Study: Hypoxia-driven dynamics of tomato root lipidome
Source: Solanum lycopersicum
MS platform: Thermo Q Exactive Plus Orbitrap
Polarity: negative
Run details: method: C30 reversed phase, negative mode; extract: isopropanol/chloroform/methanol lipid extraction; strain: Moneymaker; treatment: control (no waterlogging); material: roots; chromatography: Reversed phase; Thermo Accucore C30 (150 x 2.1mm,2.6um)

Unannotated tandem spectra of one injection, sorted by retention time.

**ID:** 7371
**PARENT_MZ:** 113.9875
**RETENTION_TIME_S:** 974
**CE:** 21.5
m/z,Rel. Int.
57.0330,2
59.0487,4
68.9942,100
69.9976,88
70.9380,10
70.9421,4
97.9300,8
108.0731,2
113.9875,20
//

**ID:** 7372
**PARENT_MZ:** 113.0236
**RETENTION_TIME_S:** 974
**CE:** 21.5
m/z,Rel. Int.
59.0487,1
68.9942,100
70.5354,1
//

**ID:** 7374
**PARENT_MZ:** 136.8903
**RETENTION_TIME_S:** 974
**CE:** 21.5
m/z,Rel. Int.
70.8989,22
72.9816,4
93.0329,14
93.0444,11
109.0279,3
136.8905,100
//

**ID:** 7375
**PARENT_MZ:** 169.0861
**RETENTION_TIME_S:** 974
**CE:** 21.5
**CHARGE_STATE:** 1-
m/z,Rel. Int.
52.0227,7
55.0405,7
71.0486,14
125.0957,100
161.8394,8
169.0858,37
//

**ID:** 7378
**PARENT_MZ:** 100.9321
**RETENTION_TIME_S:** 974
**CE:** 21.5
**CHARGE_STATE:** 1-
m/z,Rel. Int.
99.9243,36
100.9246,42
100.9321,100
100.9443,18
100.9668,1
//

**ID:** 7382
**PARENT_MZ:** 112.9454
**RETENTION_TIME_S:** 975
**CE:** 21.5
m/z,Rel. Int.
59.0487,1
68.9942,100
//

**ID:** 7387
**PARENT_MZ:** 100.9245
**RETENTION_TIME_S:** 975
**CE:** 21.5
m/z,Rel. Int.
68.1005,2
100.9245,100
//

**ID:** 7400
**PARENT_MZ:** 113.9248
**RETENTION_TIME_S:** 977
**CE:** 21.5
m/z,Rel. Int.
57.0334,2
63.9904,2
68.9942,100
69.9976,89
97.9299,8
106.0791,3
113.9248,69
//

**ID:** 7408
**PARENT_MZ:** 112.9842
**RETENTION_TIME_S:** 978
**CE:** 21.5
m/z,Rel. Int.
59.0488,1
68.9942,100
112.9842,10
//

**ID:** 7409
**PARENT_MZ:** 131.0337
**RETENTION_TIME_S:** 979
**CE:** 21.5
m/z,Rel. Int.
58.9301,15
85.0644,32
87.0436,48
99.9241,41
113.9248,100
131.0341,23
//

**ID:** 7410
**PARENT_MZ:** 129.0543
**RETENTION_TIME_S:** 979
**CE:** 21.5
m/z,Rel. Int.
65.9347,60
71.0670,45
85.0278,100
101.0226,71
//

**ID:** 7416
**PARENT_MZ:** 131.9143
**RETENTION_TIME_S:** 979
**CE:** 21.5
m/z,Rel. Int.
83.8784,2
99.9243,11
100.9319,5
115.9193,100
//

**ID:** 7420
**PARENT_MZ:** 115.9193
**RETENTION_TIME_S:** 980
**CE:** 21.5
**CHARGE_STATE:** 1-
m/z,Rel. Int.
70.6367,3
99.9243,11
115.9193,100
//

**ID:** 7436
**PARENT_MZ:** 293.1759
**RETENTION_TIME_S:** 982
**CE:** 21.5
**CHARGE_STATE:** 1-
m/z,Rel. Int.
112.9708,11
112.9840,20
120.9802,13
137.0947,12
221.1542,64
236.1055,100
238.1484,12
260.8779,49
293.1773,71
//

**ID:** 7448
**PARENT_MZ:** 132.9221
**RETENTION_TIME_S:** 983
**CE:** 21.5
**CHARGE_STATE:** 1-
m/z,Rel. Int.
100.9321,5
115.9193,100
116.9195,3
132.9221,21
//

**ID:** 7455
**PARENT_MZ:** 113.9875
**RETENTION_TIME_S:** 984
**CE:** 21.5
m/z,Rel. Int.
56.0450,2
68.9942,100
69.9976,83
70.9008,5
70.9050,10
97.9300,11
113.9875,24
//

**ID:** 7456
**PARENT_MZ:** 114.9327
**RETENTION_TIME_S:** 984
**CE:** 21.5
m/z,Rel. Int.
68.9942,46
97.9298,11
99.9243,67
114.9327,100
//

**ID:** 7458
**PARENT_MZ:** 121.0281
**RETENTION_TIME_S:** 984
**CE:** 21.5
m/z,Rel. Int.
53.0217,3
91.9727,4
94.0283,6
121.0281,100
//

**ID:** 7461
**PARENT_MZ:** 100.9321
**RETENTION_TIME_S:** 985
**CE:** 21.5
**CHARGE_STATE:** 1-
m/z,Rel. Int.
99.9243,36
100.9245,40
100.9322,100
100.9442,16
//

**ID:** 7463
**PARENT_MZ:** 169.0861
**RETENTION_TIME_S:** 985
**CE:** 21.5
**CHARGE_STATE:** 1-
m/z,Rel. Int.
71.0486,15
97.0646,8
125.0590,9
125.0959,100
169.0858,40
//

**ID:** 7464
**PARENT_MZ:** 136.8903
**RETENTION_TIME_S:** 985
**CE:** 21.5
m/z,Rel. Int.
58.9402,4
93.0330,15
93.0443,13
136.8905,100
//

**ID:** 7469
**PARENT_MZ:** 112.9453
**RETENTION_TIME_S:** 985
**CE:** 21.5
m/z,Rel. Int.
59.0487,1
68.9942,100
//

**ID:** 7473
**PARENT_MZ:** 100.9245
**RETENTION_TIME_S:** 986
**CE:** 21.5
m/z,Rel. Int.
51.0450,2
100.9245,100
//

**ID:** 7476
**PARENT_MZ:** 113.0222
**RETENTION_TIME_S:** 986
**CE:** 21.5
m/z,Rel. Int.
59.0488,1
68.9942,100
//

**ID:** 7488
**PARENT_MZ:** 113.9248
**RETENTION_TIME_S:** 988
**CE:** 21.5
m/z,Rel. Int.
68.9942,100
69.9976,90
97.9296,13
113.9248,95
//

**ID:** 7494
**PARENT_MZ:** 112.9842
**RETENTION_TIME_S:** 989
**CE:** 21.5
m/z,Rel. Int.
68.9942,100
70.6356,2
112.9842,11
//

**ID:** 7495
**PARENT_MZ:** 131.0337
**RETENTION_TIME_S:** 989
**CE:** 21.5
m/z,Rel. Int.
87.0437,36
99.9244,41
113.9248,100
//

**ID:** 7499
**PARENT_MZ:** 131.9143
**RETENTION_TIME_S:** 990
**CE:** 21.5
m/z,Rel. Int.
51.1273,2
61.3433,2
63.7383,2
63.8156,2
70.3247,10
70.3289,4
79.5568,2
99.9241,11
100.9324,4
115.9193,100
//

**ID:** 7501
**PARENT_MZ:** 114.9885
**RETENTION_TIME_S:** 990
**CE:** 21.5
m/z,Rel. Int.
68.9942,43
71.0490,3
71.0623,14
85.9162,3
96.0473,3
97.9298,11
99.9243,100
114.9883,7
//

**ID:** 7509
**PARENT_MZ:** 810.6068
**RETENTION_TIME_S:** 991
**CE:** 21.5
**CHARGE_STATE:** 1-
m/z,Rel. Int.
68.9943,18
75.0590,3
112.9842,100
442.2695,4
//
